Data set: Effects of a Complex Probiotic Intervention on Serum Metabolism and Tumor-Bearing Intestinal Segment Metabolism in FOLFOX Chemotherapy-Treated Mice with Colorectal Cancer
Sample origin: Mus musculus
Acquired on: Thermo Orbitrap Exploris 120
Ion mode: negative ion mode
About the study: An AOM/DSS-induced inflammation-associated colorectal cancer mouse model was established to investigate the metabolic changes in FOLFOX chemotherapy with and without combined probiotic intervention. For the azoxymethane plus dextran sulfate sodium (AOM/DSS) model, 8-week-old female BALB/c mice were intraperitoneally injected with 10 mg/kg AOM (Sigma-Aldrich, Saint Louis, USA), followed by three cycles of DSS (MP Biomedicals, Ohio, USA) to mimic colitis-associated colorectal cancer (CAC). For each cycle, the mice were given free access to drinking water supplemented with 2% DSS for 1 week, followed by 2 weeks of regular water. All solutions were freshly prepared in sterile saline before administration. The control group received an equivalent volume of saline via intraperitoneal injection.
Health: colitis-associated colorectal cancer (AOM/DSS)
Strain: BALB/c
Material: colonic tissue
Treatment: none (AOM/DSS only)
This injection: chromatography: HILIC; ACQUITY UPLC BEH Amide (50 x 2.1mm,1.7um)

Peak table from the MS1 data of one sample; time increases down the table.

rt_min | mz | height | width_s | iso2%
0.63 | 830.585 | 4.3e5 | 4 | -
0.63 | 84.723 | 4.0e5 | 3 | -
0.63 | 812.543 | 3.8e5 | 3 | -
0.63 | 84.947 | 3.6e5 | 3 | -
0.63 | 813.542 | 3.5e5 | 5 | -
0.63 | 109.040 | 3.4e5 | 30 | -
0.63 | 493.292 | 3.3e5 | 3 | -
0.63 | 180.015 | 3.0e5 | 5 | -
0.63 | 85.283 | 2.6e5 | 3 | -
0.63 | 957.582 | 2.2e5 | 4 | -
0.63 | 953.550 | 2.0e5 | 3 | -
0.63 | 300.038 | 1.8e5 | 7 | -
0.63 | 84.835 | 1.8e5 | 3 | -
0.63 | 475.245 | 1.8e5 | 7 | -
0.63 | 355.248 | 1.8e5 | 4 | -
0.63 | 189.128 | 1.5e5 | 5 | -
0.63 | 710.508 | 1.5e5 | 3 | -
0.63 | 446.229 | 1.3e5 | 3 | -
0.64 | 533.286 | 1.2e6 | 3 | -
0.64 | 90.731 | 7.6e5 | 5 | -
0.64 | 535.302 | 6.6e5 | 4 | -
0.64 | 90.955 | 5.7e5 | 4 | -
0.64 | 696.494 | 4.4e5 | 4 | -
0.64 | 339.057 | 4.1e5 | 3 | -
0.64 | 90.842 | 3.4e5 | 5 | -
0.64 | 244.082 | 3.3e5 | 9 | -
0.64 | 495.271 | 3.0e5 | 23 | -
0.64 | 82.057 | 2.8e5 | 3 | -
0.64 | 946.562 | 2.5e5 | 7 | -
0.64 | 91.066 | 2.5e5 | 5 | -
0.64 | 828.569 | 2.4e5 | 4 | -
0.64 | 948.578 | 2.2e5 | 7 | -
0.64 | 686.510 | 1.6e5 | 4 | -
0.64 | 712.525 | 1.4e5 | 3 | -
0.64 | 82.168 | 1.2e5 | 3 | -
0.66 | 776.578 | 7.7e5 | 5 | -
0.66 | 416.228 | 7.5e5 | 5 | -
0.66 | 804.571 | 7.4e5 | 5 | -
0.66 | 802.556 | 4.3e5 | 5 | -
0.66 | 103.003 | 4.1e5 | 7 | -
0.66 | 294.046 | 1.6e5 | 8 | -
0.66 | 451.088 | 1.4e5 | 3 | -
0.66 | 233.154 | 9.6e4 | 33 | -
0.66 | 389.190 | 9.2e4 | 3 | -
0.67 | 672.495 | 8.0e5 | 5 | -
0.67 | 87.840 | 4.7e5 | 5 | -
0.67 | 329.232 | 3.4e5 | 5 | -
0.67 | 103.035 | 2.6e5 | 25 | -
0.67 | 455.227 | 2.3e5 | 3 | -
0.67 | 179.034 | 2.2e5 | 5 | -
0.67 | 87.951 | 2.2e5 | 7 | -
0.67 | 916.564 | 1.4e5 | 7 | -
0.67 | 517.255 | 1.4e5 | 19 | -
0.67 | 801.501 | 8.2e4 | 9 | -
0.68 | 315.195 | 9.8e5 | 6 | -
0.68 | 702.539 | 6.0e5 | 7 | -
0.68 | 542.258 | 4.2e5 | 6 | -
0.68 | 387.193 | 4.1e5 | 6 | -
0.68 | 307.094 | 2.8e5 | 3 | -
0.68 | 475.199 | 2.8e5 | 5 | -
0.68 | 920.547 | 2.4e5 | 6 | -
0.68 | 433.218 | 1.9e5 | 7 | -
0.68 | 525.232 | 1.8e5 | 4 | -
0.68 | 88.064 | 1.8e5 | 4 | -
0.68 | 641.088 | 1.4e5 | 29 | -
0.68 | 710.473 | 1.3e5 | 4 | -
0.68 | 82.505 | 1.1e5 | 3 | -
0.68 | 82.281 | 1.1e5 | 3 | -
0.68 | 931.570 | 1.1e5 | 9 | -
0.68 | 305.238 | 8.4e4 | 5 | -
0.69 | 101.060 | 9.5e5 | 3 | -
0.69 | 778.555 | 7.5e5 | 5 | 16
0.69 | 712.489 | 6.6e5 | 6 | -
0.69 | 776.542 | 6.5e5 | 5 | -
0.69 | 383.242 | 4.8e5 | 4 | -
0.69 | 674.510 | 2.6e5 | 6 | -
0.69 | 72.009 | 2.5e5 | 38 | -
0.69 | 157.086 | 2.3e5 | 8 | -
0.69 | 125.060 | 2.2e5 | 3 | -
0.69 | 324.217 | 1.6e5 | 4 | -
0.69 | 122.970 | 1.2e5 | 10 | -
0.69 | 239.076 | 1.2e5 | 26 | -
0.69 | 79.390 | 1.1e5 | 3 | -
0.69 | 446.239 | 1.1e5 | 3 | -
0.69 | 221.029 | 8.3e4 | 8 | -
0.70 | 290.062 | 8.1e5 | 4 | -
0.70 | 795.545 | 7.7e5 | 8 | 11
0.70 | 287.087 | 7.3e5 | 3 | -
0.70 | 483.271 | 5.0e5 | 5 | -
0.70 | 263.043 | 1.8e5 | 4 | -
0.70 | 898.576 | 1.7e5 | 7 | -
0.70 | 119.036 | 1.7e5 | 4 | -
0.70 | 922.569 | 1.5e5 | 7 | -
0.70 | 781.530 | 1.4e5 | 6 | -
0.70 | 805.531 | 1.3e5 | 8 | -
0.70 | 505.255 | 1.2e5 | 3 | -
0.70 | 250.144 | 1.1e5 | 32 | -
0.70 | 807.547 | 1.0e5 | 5 | -
0.70 | 777.501 | 9.3e4 | 6 | -
0.70 | 149.045 | 8.6e4 | 5 | -
0.71 | 872.558 | 1.5e5 | 4 | -
0.71 | 779.517 | 1.5e5 | 6 | -
0.71 | 122.981 | 1.4e5 | 16 | -
0.71 | 136.991 | 1.2e5 | 25 | -
0.71 | 411.273 | 1.1e5 | 3 | -
0.71 | 761.532 | 8.9e4 | 22 | -
0.72 | 688.490 | 7.1e5 | 5 | -
0.72 | 686.474 | 3.5e5 | 5 | -
0.72 | 481.255 | 3.3e5 | 5 | -
0.72 | 187.133 | 3.1e5 | 3 | -
0.72 | 494.288 | 1.5e5 | 29 | -
0.72 | 905.551 | 1.4e5 | 7 | -
0.72 | 900.596 | 1.4e5 | 5 | -
0.72 | 904.558 | 1.2e5 | 5 | -
0.72 | 356.170 | 1.1e5 | 7 | -
0.72 | 339.198 | 1.1e5 | 25 | -
0.72 | 932.583 | 1.0e5 | 10 | -
0.72 | 297.242 | 9.8e4 | 26 | -
0.72 | 156.001 | 8.9e4 | 25 | -
0.72 | 190.007 | 8.4e4 | 15 | -
0.72 | 901.548 | 8.0e4 | 3 | -
0.72 | 320.097 | 7.7e4 | 7 | -
0.73 | 498.288 | 9.2e5 | 9 | -
0.73 | 114.019 | 8.3e5 | 14 | -
0.73 | 151.061 | 8.2e5 | 4 | -
0.73 | 389.268 | 3.2e5 | 4 | -
0.73 | 238.009 | 1.9e5 | 31 | -
0.73 | 765.507 | 1.4e5 | 11 | -
0.73 | 921.578 | 1.2e5 | 5 | -
0.73 | 923.583 | 9.8e4 | 9 | -
0.73 | 76.970 | 7.6e4 | 7 | -
0.74 | 297.064 | 2.3e5 | 3 | -
0.74 | 381.125 | 2.0e5 | 3 | -
0.74 | 87.004 | 1.8e5 | 3 | -
0.74 | 947.596 | 1.2e5 | 7 | -
0.74 | 768.517 | 9.9e4 | 6 | -
0.74 | 397.258 | 9.9e4 | 11 | -
0.74 | 121.991 | 9.5e4 | 24 | -
0.74 | 113.035 | 8.7e4 | 26 | -
0.74 | 265.147 | 7.5e4 | 7 | -
0.75 | 381.077 | 9.0e5 | 9 | -
0.75 | 304.103 | 6.6e5 | 6 | -
0.75 | 846.579 | 5.3e5 | 5 | -
0.75 | 118.014 | 5.0e5 | 16 | -
0.75 | 225.112 | 4.6e5 | 4 | -
0.75 | 140.010 | 1.8e5 | 5 | -
0.75 | 780.521 | 9.0e4 | 5 | -
0.75 | 880.529 | 8.1e4 | 7 | -
0.77 | 147.029 | 1.1e6 | 22 | -
0.77 | 91.055 | 9.0e5 | 4 | -
0.77 | 428.085 | 8.1e5 | 7 | -
0.77 | 392.118 | 5.9e5 | 3 | -
0.77 | 135.045 | 5.7e5 | 4 | -
0.77 | 340.079 | 4.9e5 | 6 | -
0.77 | 818.551 | 4.4e5 | 5 | -
0.77 | 286.092 | 4.1e5 | 5 | -
0.77 | 250.056 | 3.2e5 | 13 | -
0.77 | 160.024 | 3.1e5 | 10 | -
0.77 | 127.001 | 2.4e5 | 10 | -
0.77 | 293.050 | 2.2e5 | 6 | -
0.77 | 244.997 | 1.6e5 | 11 | -
0.77 | 870.577 | 1.6e5 | 5 | -
0.77 | 172.024 | 1.6e5 | 9 | -
0.77 | 342.076 | 1.5e5 | 5 | -
0.77 | 868.566 | 1.4e5 | 3 | -
0.77 | 425.085 | 1.4e5 | 7 | -
0.77 | 144.001 | 8.8e4 | 14 | -
0.77 | 873.601 | 7.9e4 | 3 | -
0.77 | 896.600 | 7.8e4 | 3 | -
0.78 | 169.011 | 7.1e5 | 11 | -
0.78 | 249.062 | 5.7e5 | 3 | -
0.78 | 130.014 | 3.8e5 | 21 | -
0.78 | 197.006 | 3.6e5 | 5 | -
0.78 | 170.996 | 2.7e5 | 4 | -
0.78 | 382.062 | 1.8e5 | 12 | -
0.78 | 314.017 | 1.5e5 | 12 | -
0.78 | 229.020 | 1.5e5 | 7 | -
0.78 | 212.980 | 1.5e5 | 6 | -
0.78 | 906.538 | 1.4e5 | 10 | -
0.78 | 316.006 | 1.3e5 | 8 | -
0.78 | 217.047 | 1.3e5 | 3 | -
0.78 | 392.032 | 1.2e5 | 24 | -
0.79 | 511.302 | 9.1e5 | 6 | -
0.79 | 171.986 | 4.4e5 | 11 | -
0.79 | 279.080 | 3.4e5 | 5 | -
0.79 | 174.012 | 2.3e5 | 19 | -
0.79 | 187.960 | 2.2e5 | 12 | -
0.79 | 300.032 | 1.6e5 | 6 | -
0.79 | 162.040 | 1.4e5 | 13 | -
0.79 | 897.557 | 7.7e4 | 3 | -
0.80 | 211.133 | 3.0e5 | 3 | -
0.80 | 80.965 | 2.1e5 | 9 | -
0.80 | 247.984 | 1.5e5 | 5 | -
0.80 | 179.055 | 1.3e5 | 36 | -
0.80 | 296.991 | 9.3e4 | 11 | -
0.81 | 183.015 | 9.6e5 | 15 | -
0.81 | 364.051 | 9.4e5 | 13 | -
0.81 | 83.013 | 2.0e5 | 24 | -
0.81 | 330.012 | 1.3e5 | 7 | -
0.81 | 443.096 | 1.2e5 | 4 | -
